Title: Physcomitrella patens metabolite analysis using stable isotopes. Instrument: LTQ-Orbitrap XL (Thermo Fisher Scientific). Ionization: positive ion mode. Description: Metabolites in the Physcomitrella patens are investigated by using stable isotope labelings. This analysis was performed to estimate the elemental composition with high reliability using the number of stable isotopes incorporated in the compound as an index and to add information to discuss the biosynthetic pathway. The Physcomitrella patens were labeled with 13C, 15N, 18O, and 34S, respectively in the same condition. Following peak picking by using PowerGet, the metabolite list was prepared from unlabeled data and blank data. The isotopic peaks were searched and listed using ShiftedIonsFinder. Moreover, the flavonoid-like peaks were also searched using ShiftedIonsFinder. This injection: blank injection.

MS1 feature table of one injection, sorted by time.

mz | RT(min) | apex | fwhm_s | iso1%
320.170 | 27.44 | 2.9e3 | 18 | -
287.185 | 27.48 | 2.8e3 | 58 | -
231.159 | 27.53 | 4.7e3 | 150 | -
183.102 | 27.61 | 1.1e4 | 1260 | -
111.117 | 27.61 | 3.9e3 | 23 | -
352.269 | 27.65 | 4.5e3 | 48 | -
195.138 | 27.65 | 3.5e3 | 188 | -
428.382 | 27.65 | 3.5e3 | 86 | -
419.247 | 27.65 | 3.4e3 | 63 | -
153.127 | 27.65 | 3.2e3 | 40 | -
113.060 | 27.65 | 2.8e3 | 36 | -
366.212 | 27.70 | 4.1e3 | 300 | -
437.313 | 27.70 | 3.7e3 | 81 | -
299.079 | 27.70 | 3.4e3 | 20 | -
225.043 | 27.70 | 3.0e3 | 30 | -
185.154 | 27.70 | 2.8e3 | 25 | -
223.069 | 27.70 | 2.8e3 | 23 | -
267.159 | 27.74 | 4.3e3 | 180 | -
324.238 | 27.74 | 4.2e3 | 78 | -
434.170 | 27.74 | 3.8e3 | 104 | -
325.201 | 27.74 | 3.1e3 | 101 | -
237.148 | 27.74 | 3.0e3 | 51 | -
268.212 | 27.78 | 6.9e3 | 18 | -
223.059 | 27.78 | 4.2e3 | 41 | -
193.122 | 27.78 | 3.2e3 | 13 | -
286.238 | 27.78 | 3.0e3 | 46 | -
538.359 | 27.82 | 3.1e3 | 25 | -
179.107 | 27.82 | 2.8e3 | 28 | -
291.200 | 27.87 | 8.5e3 | 154 | -
323.218 | 27.87 | 3.5e3 | 10 | -
293.211 | 27.91 | 3.8e3 | 46 | -
432.223 | 27.91 | 3.1e3 | 104 | -
379.252 | 27.91 | 2.9e3 | 20 | -
198.371 | 27.95 | 5.9e3 | 25 | -
253.143 | 27.95 | 4.1e3 | 134 | -
281.248 | 27.95 | 3.9e3 | 170 | -
376.039 | 27.95 | 3.8e3 | 61 | -
169.122 | 27.95 | 2.8e3 | 93 | -
398.239 | 27.95 | 2.8e3 | 23 | -
139.075 | 27.99 | 4.8e3 | 84 | -
